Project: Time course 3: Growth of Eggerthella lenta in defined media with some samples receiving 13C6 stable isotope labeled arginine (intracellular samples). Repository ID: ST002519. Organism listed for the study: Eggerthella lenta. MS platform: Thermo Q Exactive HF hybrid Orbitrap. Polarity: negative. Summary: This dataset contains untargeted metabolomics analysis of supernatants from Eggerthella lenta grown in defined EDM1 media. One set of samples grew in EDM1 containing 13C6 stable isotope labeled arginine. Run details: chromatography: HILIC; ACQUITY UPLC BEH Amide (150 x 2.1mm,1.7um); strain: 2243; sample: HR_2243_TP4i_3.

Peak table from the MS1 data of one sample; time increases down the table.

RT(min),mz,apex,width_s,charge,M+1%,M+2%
9.61,154.0962,1.6e4,5,-,-,-
9.62,165.0405,8.5e4,10,-,-,-
9.62,96.9511,6.8e4,6,-,-,-
9.62,284.9161,4.7e4,22,-,-,-
9.62,385.9730,3.8e4,8,-,-,-
9.62,278.0856,3.2e4,16,-,-,-
9.62,105.0194,3.1e4,9,-,-,-
9.62,232.9445,2.8e4,20,-,-,-
9.62,116.9512,2.2e4,11,-,-,-
9.62,232.9026,1.7e4,13,-,-,-
9.62,195.9059,1.5e4,24,-,-,-
9.62,652.8009,1.4e4,10,-,-,-
9.63,194.9059,9.6e4,24,-,-,-
9.63,336.8877,7.1e4,22,-,-,-
9.63,132.0303,6.4e4,9,-,-,-
9.63,434.8648,5.5e4,24,-,-,-
9.63,346.8429,4.7e4,18,-,-,-
9.63,427.1032,4.1e4,7,-,-,-
9.63,316.0911,2.0e4,6,-,-,-
9.63,429.0985,1.9e4,7,-,-,-
9.63,194.9944,1.9e4,19,-,-,-
9.63,243.1045,1.6e4,9,-,-,-
9.64,117.9287,1.8e5,20,1,9,-
9.64,387.9733,9.4e4,8,-,-,-
9.64,114.9341,7.5e4,25,-,-,-
9.64,280.0432,6.9e4,4,-,-,-
9.64,146.9660,4.8e4,6,-,-,-
9.64,133.0143,3.3e4,11,-,-,-
9.64,507.9322,2.9e4,8,-,-,-
9.64,549.0810,2.2e4,3,-,-,-
9.64,605.9100,2.0e4,10,-,-,-
9.64,583.9275,1.9e4,10,-,-,-
9.64,85.0044,1.7e4,12,-,-,-
9.64,289.0335,1.7e4,5,-,-,-
9.64,115.9431,1.6e4,13,-,-,-
9.64,179.0561,1.6e4,13,-,-,-
9.64,290.0367,1.6e4,4,-,-,-
9.64,703.8867,1.5e4,9,-,-,-
9.66,102.0197,1.5e5,10,1,4,-
9.66,485.9506,5.0e4,8,-,-,-
9.66,148.9188,4.6e4,12,-,-,-
9.66,118.9269,4.3e4,18,-,-,-
9.66,284.0302,4.1e4,10,-,-,-
9.66,98.9392,3.5e4,30,-,-,-
9.66,389.9686,3.0e4,8,-,-,-
9.66,487.9460,2.9e4,8,-,-,-
9.66,171.9106,2.5e4,5,-,-,-
9.66,289.9962,1.7e4,11,-,-,-
9.67,192.9289,1.4e5,10,-,-,-
9.67,146.9236,1.1e5,10,-,-,-
9.67,194.9245,5.8e4,12,-,-,-
9.67,92.9290,2.5e4,14,-,-,-
9.68,336.0019,3.3e4,8,-,-,-
9.69,96.9737,2.7e4,25,-,-,-
9.71,96.9604,1.3e5,11,-,-,-
9.71,362.8757,4.7e4,27,-,-,-
9.71,446.8208,2.6e4,14,-,-,-
9.72,159.9653,2.1e5,16,-,-,-
9.72,210.9626,4.5e4,12,-,-,-
9.72,198.8943,4.2e4,14,-,-,-
9.72,231.8694,1.9e4,8,-,-,-
9.72,148.9390,1.9e4,10,-,-,-
9.73,130.0510,1.7e5,12,-,-,-
9.73,111.0200,1.5e5,5,-,-,-
9.73,357.0436,8.5e4,4,-,-,-
9.73,296.8719,2.7e4,13,-,-,-
9.73,456.8469,2.3e4,20,-,-,-
9.73,154.9050,2.0e4,14,-,-,-
9.74,194.9005,4.4e4,14,-,-,-
9.74,61.9976,2.7e4,11,-,-,-
9.74,348.8436,1.9e4,12,-,-,-
9.74,231.9425,1.6e4,21,-,-,-
9.76,102.0197,1.3e5,33,-,-,-
9.76,197.8951,9.9e4,14,1,15,-
9.76,178.8844,8.8e4,14,-,-,-
9.76,681.1065,2.5e4,3,-,-,-
9.76,231.9946,2.3e4,5,-,-,-
9.77,257.0459,9.4e4,4,-,-,-
9.77,355.0230,5.7e4,5,-,-,-
9.77,237.8978,5.5e4,13,1,9,-
9.77,680.1033,2.8e4,3,-,-,-
9.77,679.0998,2.6e4,3,-,-,-
9.77,253.0325,2.2e4,4,-,-,-
9.81,96.9603,1.9e5,6,-,-,-
9.81,316.8538,4.1e4,13,-,-,-
9.82,112.9373,1.2e5,4,-,-,-
9.82,294.8716,4.8e4,14,-,-,-
9.82,132.8679,4.3e4,8,-,-,-
9.82,181.9473,4.2e4,13,-,-,-
9.82,264.8821,2.2e4,11,-,-,-
9.82,368.8251,1.8e4,8,-,-,-
9.82,414.8311,1.7e4,14,-,-,-
9.83,134.8651,2.9e4,10,-,-,-
9.83,554.8238,1.5e4,21,-,-,-
9.84,146.9660,6.9e4,11,-,-,-
9.84,179.8922,4.0e4,11,-,-,-
9.84,231.8662,3.0e4,16,-,-,-
9.84,466.8021,2.4e4,22,-,-,-
9.84,387.0544,2.1e4,5,-,-,-
9.84,564.7792,2.0e4,23,-,-,-
9.84,259.8588,1.8e4,11,-,-,-
9.84,155.8656,1.6e4,5,-,-,-
9.86,136.8917,3.1e4,11,-,-,-
9.86,296.8202,2.7e4,9,-,-,-
9.86,136.8629,2.0e4,5,-,-,-
9.86,153.8686,2.0e4,9,-,-,-
9.86,301.9063,1.5e4,3,-,-,-
9.87,116.0717,1.3e5,11,-,-,-
9.87,248.9220,9.2e4,14,-,-,-
9.87,233.9360,5.5e4,23,-,-,-
9.87,185.9475,2.9e4,20,-,-,-
9.87,299.9191,1.5e4,11,-,-,-
9.88,120.0124,1.1e5,2,-,-,-
9.88,607.0786,9.7e4,4,-,-,-
9.88,608.0821,8.6e4,4,1,53,-
9.88,606.0755,4.4e4,4,-,-,-
9.88,96.9535,4.1e4,7,-,-,-
9.88,231.9995,3.0e4,8,-,-,-
9.88,231.9182,1.9e4,23,-,-,-
9.90,260.9986,1.4e5,3,-,-,-
9.90,338.9420,1.2e5,3,1,19,18
9.90,358.9759,1.2e5,3,-,-,-
9.90,242.0268,1.0e5,3,-,-,-
9.90,191.0198,6.9e4,4,-,-,-
9.90,456.9533,6.9e4,3,-,-,-
9.90,434.9710,6.0e4,3,-,-,-
9.90,203.9427,5.6e4,3,-,-,-
9.90,91.0202,5.4e4,4,-,-,-
9.90,151.9845,5.0e4,4,-,-,-
9.90,251.9098,3.9e4,3,-,-,-
9.90,74.0072,2.9e4,2,-,-,-
9.90,276.9418,2.7e4,3,-,-,-
9.90,91.0001,2.5e4,4,-,-,-
9.90,390.9135,2.5e4,3,-,-,-
9.90,340.0035,1.7e4,3,-,-,-
9.92,595.0364,4.0e4,7,-,-,-
9.92,358.9655,3.6e4,4,-,-,-
9.92,338.9799,3.3e4,4,-,-,-
9.93,98.9740,2.8e4,12,-,-,-
9.93,145.9417,1.6e4,23,-,-,-
9.95,118.0510,2.0e5,7,-,-,-
9.95,260.8396,1.9e5,4,-,-,-
9.95,130.0510,1.7e5,4,-,-,-
9.95,195.9270,1.7e5,3,-,-,-
9.95,111.0200,1.6e5,16,-,-,-
9.95,179.8826,1.6e5,4,-,-,-
9.95,229.9373,1.6e5,22,1,9,14
9.95,261.8357,1.3e5,2,-,-,-
9.95,97.9595,1.3e5,4,-,-,-
9.95,96.9629,1.2e5,5,-,-,-
9.95,96.9566,1.0e5,3,-,-,-
9.95,176.9170,1.0e5,3,-,-,-
9.95,276.8423,9.5e4,4,-,-,-
9.95,233.9301,8.2e4,19,-,-,-
9.95,101.9338,7.8e4,26,-,-,-
9.95,314.8773,7.8e4,4,-,-,-
9.95,188.9417,6.7e4,14,1,14,-
9.95,257.8452,6.7e4,3,-,-,-
9.95,197.8856,5.8e4,4,-,-,-
9.95,79.9574,4.5e4,4,-,-,-
9.95,218.9053,4.2e4,4,-,-,-
9.95,98.9392,4.2e4,20,-,-,-
9.95,251.9039,4.1e4,4,-,-,-
9.95,96.9551,4.0e4,3,-,-,-
9.95,186.9340,3.7e4,17,-,-,-
9.95,251.8676,3.3e4,4,-,-,-
9.95,155.8657,3.3e4,15,-,-,-
9.95,97.2296,3.0e4,2,-,-,-
9.95,198.8807,2.8e4,4,-,-,-
9.95,198.9190,2.5e4,3,-,-,-
9.95,164.9476,2.5e4,6,-,-,-
9.95,346.8141,2.4e4,4,-,-,-
9.95,174.9374,2.4e4,3,-,-,-
9.95,189.9317,2.4e4,30,-,-,-
9.95,157.9313,2.3e4,10,-,-,-
9.95,194.1636,1.9e4,3,-,-,-
9.95,346.8240,1.8e4,4,-,-,-
9.95,238.8885,1.7e4,6,-,-,-
9.95,212.1332,1.7e4,17,-,-,-
9.95,142.9442,1.6e4,6,-,-,-
9.96,96.9430,2.0e5,3,-,-,-
9.96,237.8883,1.9e5,5,-,-,-
9.96,294.8623,8.1e4,6,-,-,-
9.96,336.8590,6.6e4,4,-,-,-
9.96,136.8917,4.7e4,24,-,-,-
9.96,314.8866,4.5e4,5,-,-,-
9.96,96.9650,3.8e4,9,-,-,-
9.96,102.9320,2.1e4,24,-,-,-
9.96,135.8948,2.0e4,23,-,-,-
9.96,276.8517,2.0e4,7,-,-,-
9.96,128.0380,1.4e4,14,-,-,-
9.98,134.8947,1.2e5,27,-,-,-
9.98,153.8686,4.1e4,23,-,-,-
9.98,217.8541,2.6e4,22,-,-,-
9.98,336.8688,2.4e4,5,-,-,-
9.98,292.9143,1.9e4,10,-,-,-
9.98,231.8628,1.5e4,4,-,-,-
9.98,203.9369,1.4e4,20,-,-,-
9.99,161.9137,1.2e5,20,-,-,-
9.99,216.9188,1.2e5,9,-,-,-
